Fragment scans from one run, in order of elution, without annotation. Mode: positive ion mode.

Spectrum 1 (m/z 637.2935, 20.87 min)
(241.159,4)
(337.010,6)
(393.090,7)
(393.163,4)
(525.177,11)
(526.178,6)
(581.240,73)
(582.238,22)
(583.248,5)
(637.296,100)

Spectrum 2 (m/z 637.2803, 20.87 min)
(180.135,9)
(337.054,9)
(393.084,21)
(525.188,11)
(581.242,100)
(582.262,34)
(583.244,8)
(600.235,7)

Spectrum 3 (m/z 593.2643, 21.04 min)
(572.865,4)
(591.261,20)
(593.272,100)

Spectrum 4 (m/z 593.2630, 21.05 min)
(83.046,3)
(251.195,2)
(533.246,3)
(591.260,7)
(593.271,100)

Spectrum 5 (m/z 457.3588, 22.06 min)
(69.070,21)
(81.070,42)
(83.085,24)
(95.085,93)
(97.100,29)
(107.085,17)
(109.102,71)
(111.118,30)
(121.100,32)
(123.079,16)
(123.117,46)
(135.117,31)
(137.133,39)
(149.132,32)
(151.075,74)
(153.089,19)
(161.130,17)
(163.147,31)
(165.091,14)
(167.106,36)
(177.089,42)
(191.104,14)
(191.180,32)
(195.102,100)
(205.193,15)
(209.190,17)
(219.135,15)
(273.251,16)

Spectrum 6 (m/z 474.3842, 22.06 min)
(69.071,24)
(81.068,40)
(83.085,25)
(93.069,18)
(95.084,100)
(97.100,24)
(105.068,24)
(107.084,34)
(109.101,68)
(111.117,21)
(119.085,21)
(121.101,63)
(123.115,67)
(133.106,18)
(135.115,41)
(137.131,55)
(147.115,20)
(149.133,40)
(151.075,69)
(153.089,17)
(163.148,20)
(167.106,33)
(177.090,58)
(177.164,21)
(179.111,19)
(191.178,27)
(195.102,59)
(259.162,18)

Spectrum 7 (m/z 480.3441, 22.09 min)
(479.347,100)
(480.357,21)

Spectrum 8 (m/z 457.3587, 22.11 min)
(69.069,22)
(81.071,45)
(83.086,22)
(95.085,100)
(97.102,25)
(107.085,49)
(109.100,95)
(111.116,22)
(119.086,18)
(121.100,39)
(123.080,17)
(123.117,50)
(135.116,37)
(137.132,51)
(149.132,45)
(151.074,86)
(153.091,19)
(161.132,18)
(163.146,29)
(167.106,38)
(177.091,49)
(177.161,24)
(191.180,54)
(195.101,99)
(205.194,25)
(209.193,22)
(273.256,20)
(439.355,19)

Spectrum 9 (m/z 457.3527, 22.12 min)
(69.069,31)
(81.071,35)
(83.083,26)
(93.070,20)
(95.086,94)
(107.087,38)
(109.101,100)
(111.044,19)
(111.117,27)
(119.082,22)
(121.100,36)
(123.081,22)
(123.116,67)
(135.119,47)
(137.132,62)
(149.132,45)
(151.074,77)
(153.095,18)
(163.148,23)
(167.103,46)
(177.089,41)
(191.178,58)
(195.101,95)
(205.193,22)
(209.192,29)
(273.256,21)
(439.357,18)
(457.355,23)

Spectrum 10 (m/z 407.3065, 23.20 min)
(93.071,9)
(95.047,6)
(101.058,6)
(107.081,10)
(109.098,7)
(111.120,6)
(121.060,6)
(122.086,5)
(123.112,7)
(133.104,23)
(135.118,16)
(161.095,10)
(179.106,100)
(180.107,16)
(197.111,7)
(291.964,5)

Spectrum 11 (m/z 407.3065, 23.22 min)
(91.055,4)
(93.070,13)
(107.086,9)
(121.064,8)
(123.045,4)
(123.115,4)
(133.100,27)
(135.116,16)
(161.100,18)
(162.129,4)
(179.106,100)
(180.111,13)
(197.115,8)

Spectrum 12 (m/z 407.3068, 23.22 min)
(91.055,3)
(93.067,7)
(95.048,3)
(103.073,3)
(107.087,14)
(109.103,2)
(121.066,4)
(123.055,2)
(123.117,3)
(133.102,15)
(134.103,4)
(135.117,9)
(151.132,2)
(161.096,23)
(179.106,100)
(180.110,6)
(198.132,3)
(229.210,3)
(250.995,3)
(253.195,3)

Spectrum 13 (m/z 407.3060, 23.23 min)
(83.081,3)
(93.070,5)
(95.087,3)
(107.085,21)
(121.064,6)
(122.076,3)
(133.101,22)
(134.104,3)
(135.118,12)
(137.100,3)
(161.095,31)
(179.105,100)
(180.111,24)
(197.114,10)
(251.988,3)

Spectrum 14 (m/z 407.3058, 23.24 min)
(77.041,2)
(93.069,9)
(105.074,3)
(107.085,21)
(108.089,3)
(109.097,3)
(121.066,3)
(133.100,30)
(133.171,3)
(134.106,3)
(135.113,14)
(137.055,2)
(151.112,6)
(153.126,3)
(161.095,25)
(162.097,3)
(179.107,100)
(180.108,17)
(181.108,3)
(197.121,2)
(229.218,2)
(230.236,3)

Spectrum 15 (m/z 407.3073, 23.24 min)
(85.101,2)
(93.070,5)
(106.071,2)
(107.088,8)
(121.065,6)
(121.148,2)
(123.109,2)
(133.100,15)
(134.104,3)
(135.115,12)
(144.109,2)
(151.111,2)
(161.096,25)
(162.097,4)
(179.106,100)
(180.109,10)
(197.114,7)
(247.233,2)

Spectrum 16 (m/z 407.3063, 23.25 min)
(79.050,2)
(81.070,3)
(91.052,6)
(93.070,10)
(95.047,4)
(95.075,2)
(105.068,3)
(107.084,20)
(119.084,3)
(121.068,7)
(133.101,24)
(134.101,3)
(135.117,10)
(151.114,2)
(161.096,23)
(162.095,3)
(179.106,100)
(180.111,13)
(197.121,5)
(229.207,2)

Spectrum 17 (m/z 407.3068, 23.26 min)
(91.052,3)
(93.068,9)
(95.083,3)
(105.069,4)
(107.085,17)
(121.064,7)
(123.121,2)
(133.102,19)
(134.105,3)
(135.115,20)
(137.062,2)
(146.070,2)
(151.112,6)
(161.096,31)
(161.152,3)
(162.096,4)
(179.107,100)
(180.108,12)
(197.122,8)
(229.213,2)

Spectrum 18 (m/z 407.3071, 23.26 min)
(93.069,7)
(105.068,3)
(107.085,13)
(108.091,4)
(109.099,3)
(121.066,3)
(133.101,21)
(135.117,17)
(137.096,3)
(161.097,26)
(162.104,3)
(179.107,100)
(180.107,12)
(197.113,5)
(229.218,3)

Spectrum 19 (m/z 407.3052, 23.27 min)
(91.054,4)
(93.067,10)
(107.086,20)
(109.098,2)
(119.084,3)
(121.065,7)
(123.043,3)
(133.101,23)
(134.102,2)
(135.116,17)
(136.116,2)
(151.110,3)
(161.095,27)
(162.102,2)
(179.106,100)
(180.114,9)
(197.111,3)
(197.182,2)
(198.124,2)
(203.175,2)

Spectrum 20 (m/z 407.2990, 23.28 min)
(77.039,2)
(91.055,4)
(93.068,7)
(95.051,3)
(105.068,3)
(107.085,19)
(121.064,10)
(133.102,15)
(134.100,3)
(135.114,14)
(136.123,2)
(137.063,2)
(151.107,3)
(161.095,22)
(162.101,4)
(179.106,100)
(180.108,8)
(181.112,2)
(197.121,5)
(229.213,3)

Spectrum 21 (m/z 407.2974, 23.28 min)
(93.071,9)
(107.084,18)
(108.087,2)
(121.065,9)
(133.101,18)
(134.109,5)
(135.115,11)
(136.120,2)
(137.097,3)
(151.109,5)
(161.096,29)
(179.105,100)
(180.112,14)
(197.117,5)
(229.213,3)
(338.380,2)

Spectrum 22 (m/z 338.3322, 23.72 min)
(69.070,46)
(71.085,36)
(81.070,24)
(83.048,12)
(83.085,100)
(85.102,20)
(86.059,17)
(93.069,13)
(95.085,44)
(97.065,21)
(97.101,67)
(100.074,28)
(107.085,19)
(109.100,22)
(111.081,29)
(111.116,29)
(114.092,40)
(121.102,28)
(125.095,22)
(125.131,13)
(126.098,12)
(128.107,17)
(135.117,26)
(139.113,13)
(142.123,10)
(149.133,14)
(156.137,13)
(338.330,12)

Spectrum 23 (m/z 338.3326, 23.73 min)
(67.054,26)
(69.070,78)
(71.085,43)
(81.069,55)
(83.085,100)
(84.088,12)
(85.101,40)
(86.059,26)
(93.070,21)
(95.084,41)
(97.065,23)
(97.101,97)
(98.105,11)
(100.077,39)
(107.082,23)
(109.101,29)
(111.082,24)
(111.117,48)
(114.090,41)
(121.100,38)
(125.095,23)
(128.107,29)
(135.117,32)
(139.107,14)
(149.131,22)
(163.143,22)
(177.160,13)
(321.320,16)

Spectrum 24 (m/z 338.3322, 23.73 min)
(67.054,14)
(69.069,86)
(71.085,35)
(81.069,36)
(83.084,99)
(85.100,24)
(86.060,30)
(93.070,17)
(95.085,44)
(97.066,28)
(97.101,100)
(98.103,10)
(100.078,27)
(107.085,24)
(109.102,34)
(111.080,22)
(111.117,49)
(114.092,39)
(121.100,18)
(125.097,17)
(125.131,11)
(128.108,23)
(135.116,28)
(139.110,14)
(142.122,14)
(149.136,14)
(156.138,13)
(191.169,10)

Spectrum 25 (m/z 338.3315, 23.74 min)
(67.054,15)
(69.070,88)
(71.047,11)
(71.085,42)
(81.070,32)
(83.084,91)
(85.100,29)
(86.060,22)
(93.069,23)
(95.085,47)
(97.064,28)
(97.102,100)
(100.075,43)
(107.086,11)
(109.101,23)
(111.080,27)
(111.115,34)
(114.090,25)
(121.100,34)
(123.115,16)
(125.097,18)
(125.128,14)
(128.106,30)
(135.116,41)
(139.111,22)
(142.122,16)
(149.131,19)
(303.299,15)

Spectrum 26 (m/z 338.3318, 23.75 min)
(67.054,23)
(69.069,98)
(71.085,63)
(72.042,15)
(81.069,47)
(83.085,100)
(85.101,36)
(86.059,25)
(93.068,24)
(95.087,34)
(97.064,35)
(97.101,67)
(100.076,51)
(107.085,21)
(109.100,39)
(111.081,29)
(111.116,40)
(114.092,37)
(121.101,35)
(123.118,12)
(125.094,25)
(125.129,15)
(128.105,33)
(135.116,39)
(139.109,19)
(142.124,20)
(149.132,19)
(303.305,13)

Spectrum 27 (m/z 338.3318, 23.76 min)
(67.055,20)
(69.070,81)
(71.085,38)
(72.044,13)
(72.083,12)
(81.069,45)
(83.085,100)
(85.100,25)
(86.059,18)
(93.070,21)
(95.085,37)
(97.063,21)
(97.102,71)
(100.076,26)
(107.086,26)
(109.099,28)
(111.079,30)
(111.114,39)
(114.093,37)
(121.100,26)
(123.116,13)
(125.096,30)
(128.105,24)
(135.116,38)
(139.112,13)
(142.121,15)
(149.130,18)
(163.146,13)

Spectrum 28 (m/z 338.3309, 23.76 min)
(67.054,14)
(69.069,74)
(71.085,48)
(81.069,28)
(83.048,10)
(83.085,100)
(85.101,18)
(86.058,21)
(93.070,17)
(95.085,52)
(97.064,23)
(97.101,67)
(100.077,28)
(107.085,21)
(109.101,36)
(111.080,34)
(111.115,35)
(114.090,35)
(121.100,33)
(125.096,21)
(128.105,23)
(135.117,34)
(139.118,11)
(142.121,12)
(149.131,14)
(163.146,13)
(303.301,12)
(321.320,10)

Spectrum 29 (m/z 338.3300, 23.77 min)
(69.069,65)
(71.085,41)
(81.069,47)
(83.086,100)
(85.100,25)
(86.060,23)
(93.070,15)
(95.085,37)
(97.066,27)
(97.101,77)
(100.075,41)
(107.085,25)
(109.100,38)
(111.081,21)
(111.116,31)
(114.092,30)
(121.101,27)
(123.117,11)
(125.097,23)
(128.107,18)
(135.116,36)
(139.111,11)
(142.120,12)
(149.132,15)
(156.136,13)
(163.149,16)
(170.152,9)
(338.333,13)

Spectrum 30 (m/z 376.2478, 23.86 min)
(209.124,98)
(292.200,48)
(293.184,54)
(302.185,100)

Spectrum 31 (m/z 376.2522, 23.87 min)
(209.123,13)
(275.191,5)
(292.198,16)
(293.202,13)
(302.178,16)
(376.257,100)

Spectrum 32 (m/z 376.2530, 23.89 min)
(209.126,65)
(292.204,100)
(293.184,78)
(293.237,45)
(302.189,53)
(339.253,53)
(358.257,67)

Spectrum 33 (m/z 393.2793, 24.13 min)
(69.068,3)
(71.082,2)
(81.069,12)
(83.085,2)
(85.099,2)
(97.103,2)
(105.067,3)
(121.097,4)
(131.103,3)
(133.102,5)
(145.105,3)
(147.117,5)
(157.097,2)
(159.115,6)
(199.187,2)
(227.175,2)
(256.200,2)
(289.269,3)
(315.368,2)
(376.258,100)
(377.262,20)

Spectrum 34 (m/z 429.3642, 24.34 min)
(69.070,25)
(82.070,18)
(85.101,24)
(93.068,26)
(97.094,25)
(107.084,22)
(109.099,65)
(110.102,22)
(135.121,23)
(137.130,32)
(155.107,100)
(156.140,21)
(161.092,19)
(163.145,19)
(173.123,21)
(175.114,28)
(191.161,20)
(200.141,24)
(201.123,17)
(229.234,21)
(261.171,18)
(393.363,17)
(394.483,20)
(411.359,35)
(412.349,38)

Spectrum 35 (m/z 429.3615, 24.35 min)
(67.056,19)
(69.069,38)
(71.086,18)
(81.067,36)
(83.087,21)
(85.063,21)
(95.085,74)
(97.101,27)
(109.100,83)
(111.118,17)
(121.097,20)
(124.130,19)
(137.134,23)
(155.106,100)
(159.143,23)
(161.097,19)
(175.112,47)
(189.161,18)
(193.111,24)
(215.181,20)
(249.250,18)
(253.208,22)
(271.201,24)
(393.333,42)
(394.363,20)
(411.358,62)
(411.447,22)
(412.355,23)

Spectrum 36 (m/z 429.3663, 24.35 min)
(69.073,4)
(71.084,4)
(81.068,6)
(85.100,4)
(95.084,11)
(109.104,9)
(111.117,6)
(113.057,5)
(123.117,5)
(145.101,4)
(155.106,14)
(155.164,3)
(159.116,5)
(163.145,5)
(173.118,4)
(173.137,5)
(175.114,7)
(179.128,4)
(189.149,6)
(201.164,4)
(247.171,3)
(247.248,4)
(261.249,3)
(275.276,4)
(393.347,7)
(411.356,17)
(412.411,4)
(429.368,100)

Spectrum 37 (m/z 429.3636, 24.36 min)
(81.069,11)
(85.063,3)
(95.083,6)
(97.103,5)
(109.103,7)
(111.115,5)
(121.097,3)
(125.058,5)
(135.118,4)
(137.140,5)
(147.134,4)
(149.127,3)
(155.108,12)
(157.098,4)
(159.117,5)
(175.110,10)
(177.161,4)
(189.125,4)
(199.152,4)
(215.151,5)
(254.206,4)
(271.217,4)
(281.254,3)
(301.237,3)
(393.350,11)
(411.362,21)
(412.356,5)
(429.370,100)

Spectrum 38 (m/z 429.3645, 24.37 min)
(69.067,33)
(81.069,71)
(83.085,31)
(85.101,23)
(95.084,45)
(97.100,37)
(101.059,25)
(108.085,25)
(109.100,68)
(113.063,22)
(123.120,34)
(125.062,26)
(135.077,23)
(135.119,38)
(145.103,21)
(155.107,100)
(156.108,38)
(159.116,29)
(173.131,23)
(175.111,44)
(203.148,21)
(217.157,30)
(221.208,21)
(275.277,22)
(295.230,28)
(393.345,38)
(411.363,81)
(412.370,39)

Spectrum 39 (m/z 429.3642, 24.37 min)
(69.070,3)
(71.085,5)
(81.071,8)
(83.083,3)
(85.102,2)
(95.084,6)
(97.103,4)
(109.099,5)
(111.117,5)
(119.085,3)
(123.118,3)
(137.130,4)
(149.094,4)
(155.110,13)
(157.098,3)
(159.120,7)
(161.131,2)
(175.120,3)
(181.130,2)
(185.129,3)
(215.139,3)
(225.169,3)
(229.159,2)
(272.243,2)
(393.349,4)
(411.366,12)
(412.355,5)
(429.370,100)

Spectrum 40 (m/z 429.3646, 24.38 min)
(81.069,61)
(95.051,20)
(95.086,48)
(106.075,20)
(107.082,36)
(109.102,76)
(123.117,33)
(133.107,21)
(135.114,29)
(143.084,23)
(145.100,28)
(147.114,27)
(155.106,100)
(157.099,25)
(159.115,25)
(175.109,65)
(176.107,21)
(185.129,22)
(201.125,26)
(229.156,24)
(229.189,37)
(253.193,25)
(261.179,24)
(331.298,29)
(393.351,39)
(411.361,77)
(411.421,26)
(412.352,53)

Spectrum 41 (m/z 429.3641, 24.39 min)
(69.069,6)
(71.086,3)
(81.069,7)
(83.085,3)
(85.102,2)
(93.068,3)
(95.087,9)
(107.082,3)
(109.100,7)
(123.118,5)
(137.140,2)
(147.113,3)
(155.105,10)
(159.119,4)
(163.110,3)
(175.111,5)
(189.154,3)
(229.183,2)
(247.235,2)
(254.974,2)
(271.202,4)
(275.262,3)
(315.263,2)
(393.356,5)
(394.389,3)
(411.358,13)
(412.351,5)
(429.370,100)

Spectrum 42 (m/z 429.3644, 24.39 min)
(69.068,21)
(81.069,71)
(83.087,24)
(95.089,44)
(97.100,35)
(109.099,71)
(111.121,24)
(135.083,19)
(135.112,20)
(145.099,31)
(147.109,29)
(149.134,22)
(155.106,58)
(159.116,58)
(161.089,22)
(161.135,19)
(175.109,67)
(177.130,21)
(203.139,30)
(211.147,29)
(213.165,32)
(215.141,19)
(253.205,28)
(275.268,23)
(303.263,23)
(393.341,33)
(411.362,100)
(412.360,24)

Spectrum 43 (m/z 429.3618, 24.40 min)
(67.051,40)
(69.070,37)
(81.070,60)
(83.086,36)
(85.100,40)
(95.086,74)
(97.100,26)
(105.071,22)
(109.103,56)
(111.114,27)
(123.117,32)
(125.061,24)
(135.117,31)
(149.132,23)
(155.105,87)
(157.101,34)
(159.118,27)
(161.131,22)
(175.115,40)
(177.135,20)
(177.164,23)
(185.134,24)
(189.121,21)
(231.210,20)
(271.211,24)
(393.352,61)
(411.367,100)
(412.366,58)

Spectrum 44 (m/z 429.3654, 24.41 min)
(69.069,3)
(71.085,4)
(81.071,11)
(83.087,3)
(85.101,3)
(95.083,8)
(109.104,4)
(111.117,4)
(119.088,3)
(123.115,4)
(125.058,5)
(143.085,3)
(155.107,7)
(159.118,5)
(163.110,3)
(167.094,3)
(175.109,5)
(175.145,4)
(176.110,3)
(177.128,3)
(187.150,4)
(269.248,3)
(271.214,3)
(289.228,4)
(295.233,3)
(393.345,9)
(411.362,16)
(429.371,100)

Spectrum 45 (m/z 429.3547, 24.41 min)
(71.089,19)
(81.068,62)
(93.069,21)
(95.085,100)
(97.102,15)
(107.087,17)
(109.100,57)
(111.116,31)
(119.085,19)
(123.120,25)
(133.100,19)
(135.115,17)
(137.130,19)
(149.133,34)
(155.111,36)
(159.115,16)
(163.112,15)
(165.166,21)
(171.121,16)
(175.111,36)
(183.111,15)
(214.182,16)
(215.180,15)
(253.194,30)
(393.348,30)
(411.356,63)
(411.484,15)
(412.359,23)

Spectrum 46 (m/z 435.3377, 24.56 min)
(93.069,5)
(107.086,9)
(133.098,15)
(135.113,8)
(151.137,5)
(161.095,18)
(179.107,100)
(180.109,13)

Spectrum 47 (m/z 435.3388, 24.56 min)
(105.074,5)
(107.088,7)
(119.084,6)
(121.070,9)
(133.099,9)
(135.116,11)
(153.057,5)
(161.098,17)
(162.101,4)
(179.106,100)
(180.109,17)

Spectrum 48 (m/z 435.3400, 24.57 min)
(93.080,6)
(107.086,24)
(133.099,25)
(135.119,21)
(137.115,4)
(161.093,31)
(161.136,5)
(179.106,100)
(180.104,18)
(197.113,12)

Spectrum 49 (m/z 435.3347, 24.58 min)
(93.068,7)
(95.084,4)
(107.086,14)
(121.060,5)
(133.104,14)
(135.114,15)
(136.124,5)
(137.057,4)
(161.094,23)
(179.105,100)
(180.124,10)
(197.123,4)
(376.282,4)

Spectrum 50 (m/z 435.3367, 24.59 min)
(83.052,4)
(93.071,5)
(105.067,4)
(107.085,13)
(109.102,4)
(121.065,8)
(123.117,3)
(133.102,8)
(135.115,18)
(137.099,3)
(161.095,20)
(179.106,100)
(180.108,8)
(257.238,4)

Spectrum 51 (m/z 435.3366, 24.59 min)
(91.051,4)
(105.076,4)
(107.082,15)
(111.042,5)
(121.061,4)
(133.100,12)
(135.123,5)
(161.093,16)
(179.108,100)
(180.108,13)
(197.115,10)
(198.106,6)
(257.247,6)

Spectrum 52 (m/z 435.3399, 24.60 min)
(107.088,8)
(121.066,5)
(133.102,19)
(135.119,8)
(136.117,4)
(161.096,15)
(179.105,100)
(180.108,11)
(197.116,6)

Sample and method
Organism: Eremophila campanulata
Mass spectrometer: micrOTOF-Q II
Setting: eremean
Phylogenetic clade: h10
Material: leaf extract
Dataset: Plant tribe Myoporeae: 291 species and subspecies
Accession: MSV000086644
